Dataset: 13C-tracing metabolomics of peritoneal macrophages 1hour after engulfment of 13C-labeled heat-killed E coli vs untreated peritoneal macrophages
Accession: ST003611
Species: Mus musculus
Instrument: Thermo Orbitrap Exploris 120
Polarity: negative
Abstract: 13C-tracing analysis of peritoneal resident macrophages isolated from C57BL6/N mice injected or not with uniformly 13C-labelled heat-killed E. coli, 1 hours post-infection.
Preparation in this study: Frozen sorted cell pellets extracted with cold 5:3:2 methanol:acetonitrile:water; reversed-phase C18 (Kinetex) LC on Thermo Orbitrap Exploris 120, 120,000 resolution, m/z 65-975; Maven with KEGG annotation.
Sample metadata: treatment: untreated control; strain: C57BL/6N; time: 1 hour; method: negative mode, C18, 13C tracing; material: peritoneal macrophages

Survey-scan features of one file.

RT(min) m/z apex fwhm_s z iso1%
2.16 432.868 1.1e6 2 - -
2.17 315.254 8.6e6 2 1 19
2.17 257.176 4.3e7 2 1 15
2.17 313.079 1.0e7 1 1 5
2.17 314.078 1.9e6 1 1 10
2.17 563.381 1.9e6 2 1 41
2.17 83.050 1.0e6 2 - -
2.18 587.471 5.7e6 2 1 42
2.18 865.503 1.2e6 1 1 61
2.18 297.047 1.1e6 1 - -
2.18 172.142 1.0e6 3 - -
2.19 519.391 2.3e6 16 1 39
2.19 171.139 4.6e7 1 1 11
2.19 375.294 2.4e7 23 - -
2.19 306.197 2.0e6 12 - -
2.19 325.239 1.3e6 2 1 19
2.20 501.435 1.0e7 2 1 31
2.20 477.344 3.0e6 2 1 29
2.20 112.986 1.9e6 3 - -
2.20 841.502 9.3e5 1 1 66
2.20 425.185 5.1e6 13 - -
2.20 366.222 4.7e6 14 1 16
2.20 403.289 2.7e6 16 - -
2.20 473.385 1.7e6 32 - -
2.20 405.304 1.0e6 15 - -
2.21 243.197 1.8e6 2 1 20
2.21 389.296 1.6e6 32 - -
2.22 305.197 2.8e7 15 1 13
2.22 533.406 1.4e7 16 - -
2.22 376.297 5.1e6 23 - -
2.22 593.373 1.2e6 15 - -
2.22 365.218 3.7e7 15 - -
2.22 116.929 1.1e7 2 - -
2.22 271.228 9.6e6 2 1 18
2.22 202.079 4.1e6 120 - -
2.22 361.278 2.8e6 28 - -
2.22 367.215 2.4e6 14 - -
2.22 449.295 2.0e6 10 - -
2.22 383.280 1.0e6 2 1 18
2.23 327.254 8.7e6 2 1 19
2.23 817.503 2.1e6 1 1 54
2.23 617.482 8.7e5 14 1 38
2.23 534.410 4.2e6 32 - -
2.23 307.194 1.9e6 14 - -
2.23 313.239 1.0e6 3 1 25
2.23 389.309 2.4e8 43 1 25
2.23 134.895 4.4e6 12 - -
2.23 136.892 1.5e6 7 - -
2.23 465.308 8.9e5 22 - -
2.23 426.188 8.9e5 12 1 15
2.24 116.929 1.8e7 1 - -
2.24 269.212 3.9e6 2 1 17
2.25 788.545 3.9e6 20 - -
2.25 793.503 2.2e6 1 1 37
2.25 283.264 1.8e6 66 - -
2.26 836.544 1.3e6 14 1 51
2.26 843.518 1.1e6 2 1 60
2.26 116.929 2.7e7 2 - -
2.27 760.513 2.3e6 11 - -
2.27 407.266 1.8e6 24 - -
2.27 129.056 9.0e5 16 - -
2.28 341.270 2.2e6 2 1 20
2.28 869.534 1.9e6 2 1 56
2.28 467.287 9.3e6 30 1 21
2.28 453.271 1.5e6 30 - -
2.28 185.155 5.2e6 2 1 15
2.28 834.529 4.8e6 12 1 51
2.28 470.261 3.0e6 17 - -
2.28 789.548 2.1e6 17 - -
2.28 761.515 9.6e5 9 - -
2.29 297.244 1.1e7 1 1 17
2.29 515.450 2.7e6 1 1 27
2.29 786.529 2.7e6 13 1 45
2.29 722.513 1.2e6 24 1 45
2.29 627.539 1.1e6 2 1 34
2.29 233.155 9.8e5 1 - -
2.29 285.244 8.9e5 4 - -
2.29 114.934 1.8e6 4 - -
2.29 769.503 1.2e6 2 1 53
2.29 766.539 8.8e5 21 - -
2.31 165.041 6.3e6 1 - -
2.31 529.466 2.4e6 2 1 38
2.31 845.534 1.3e6 2 1 61
2.32 819.518 8.4e6 2 1 51
2.32 116.929 3.6e7 5 - -
2.32 199.170 6.9e6 2 1 11
2.32 343.171 1.4e6 16 - -
2.33 329.288 1.2e6 38 - -
2.33 743.523 1.1e6 34 - -
2.34 764.524 1.2e6 15 - -
2.34 114.934 1.9e6 3 - -
2.35 341.174 3.4e6 16 - -
2.35 311.259 1.1e6 2 1 23
2.37 205.160 2.4e6 2 1 13
2.37 795.518 4.9e6 2 1 55
2.37 857.519 3.5e6 2 1 45
2.37 213.186 1.4e6 1 - -
2.38 883.534 3.6e6 2 1 58
2.38 366.222 1.6e6 2 - -
2.38 213.186 4.6e6 2 1 14
2.38 199.170 3.9e6 1 - -
2.38 543.482 1.5e6 2 1 33
2.39 821.534 1.6e6 3 1 49
2.40 199.170 1.9e7 1 1 13
2.40 529.466 7.8e6 2 1 40
2.40 505.375 1.9e6 2 1 25
2.40 116.929 3.8e7 4 - -
2.40 117.929 4.7e6 27 - -
2.40 299.259 2.6e6 2 1 19
2.40 118.927 1.2e6 12 - -
2.40 745.503 9.3e5 2 - -
2.41 445.239 9.6e5 27 - -
2.41 297.244 2.5e6 2 1 18
2.41 533.352 8.7e5 55 - -
2.42 366.223 1.3e6 6 - -
2.43 116.929 3.9e7 4 - -
2.43 129.056 9.8e5 8 - -
2.44 771.518 6.3e6 1 1 46
2.44 821.534 2.6e6 2 1 47
2.44 443.242 2.3e6 28 1 24
2.44 173.046 1.2e6 13 - -
2.44 271.228 3.1e6 2 1 17
2.44 269.212 1.1e6 2 - -
2.45 369.301 3.2e6 2 1 22
2.45 225.186 1.3e6 2 1 15
2.46 311.169 1.3e7 77 - -
2.46 326.188 2.4e6 77 - -
2.46 859.534 2.2e6 2 1 50
2.46 159.066 1.2e6 49 - -
2.46 833.519 9.4e5 2 - -
2.46 173.046 1.3e6 6 - -
2.46 157.051 9.1e5 49 - -
2.47 227.202 1.0e6 3 1 20
2.48 213.186 2.2e6 2 - -
2.48 775.549 1.3e6 5 1 44
2.49 797.534 1.0e6 2 1 47
2.49 749.533 1.4e6 14 - -
2.50 112.986 3.5e6 18 - -
2.50 738.508 9.8e5 22 - -
2.50 239.060 1.3e6 2 - -
2.51 114.934 1.9e6 3 - -
2.51 213.186 2.9e6 1 1 19
2.51 383.317 8.6e5 2 1 21
2.52 543.482 1.4e6 2 1 32
2.53 339.290 2.9e6 2 1 21
2.55 116.929 3.5e7 2 - -
2.55 823.550 1.9e6 2 1 58
2.55 114.934 1.9e6 3 - -
2.55 869.555 1.4e6 2 1 63
2.55 248.080 1.4e6 82 - -
2.56 158.939 1.9e6 23 - -
2.57 173.046 1.2e6 11 - -
2.57 129.056 9.5e5 17 - -
2.58 746.513 2.6e6 22 - -
2.58 327.233 2.5e6 2 1 17
2.60 748.529 1.7e6 42 - -
2.61 241.217 3.6e6 2 1 17
2.61 571.513 1.3e6 2 1 45
2.62 116.929 3.7e7 2 - -
2.63 227.202 2.5e6 2 - -
2.64 112.986 3.5e6 13 - -
2.64 118.918 1.3e6 23 - -
2.64 114.934 2.1e6 2 - -
2.65 339.200 6.9e6 77 - -
2.65 297.153 4.8e6 77 1 18
2.65 747.517 2.0e6 13 - -
2.65 158.939 1.8e6 5 - -
2.65 759.519 1.4e6 11 - -
2.65 885.550 1.6e7 2 1 54
2.66 116.929 3.9e7 2 - -
2.66 773.534 6.5e6 2 1 46
2.66 118.927 1.3e6 14 - -
2.67 227.202 2.9e7 2 1 13
2.67 325.184 1.2e7 77 - -
2.67 557.497 9.2e6 2 1 36
2.67 701.594 1.7e6 31 1 53
2.68 303.233 2.4e6 2 1 20
2.71 340.203 1.6e6 76 - -
2.71 810.529 1.5e6 25 1 50
2.71 329.249 1.1e6 1 1 26
2.72 255.233 3.2e6 6 1 17
2.72 585.529 9.8e5 2 1 39
2.72 741.527 9.6e5 5 - -
2.72 742.540 8.7e5 52 1 51
2.73 116.929 3.7e7 4 - -
2.73 740.524 2.0e6 9 - -
2.74 583.513 1.1e6 2 1 39
2.74 117.929 4.1e6 9 - -
2.74 253.217 3.9e6 2 1 20
2.76 116.929 3.6e7 4 - -
2.76 411.348 9.9e5 2 1 26
2.78 279.233 4.5e6 2 1 16
2.78 609.529 8.9e5 2 1 47
2.78 158.939 1.8e6 5 - -
2.79 738.508 8.9e5 4 1 45
2.79 112.986 3.8e6 8 - -
2.80 241.217 4.8e6 2 1 17
2.80 571.513 1.5e6 2 1 39
2.80 118.927 1.1e6 7 - -
2.80 173.046 1.1e6 7 - -
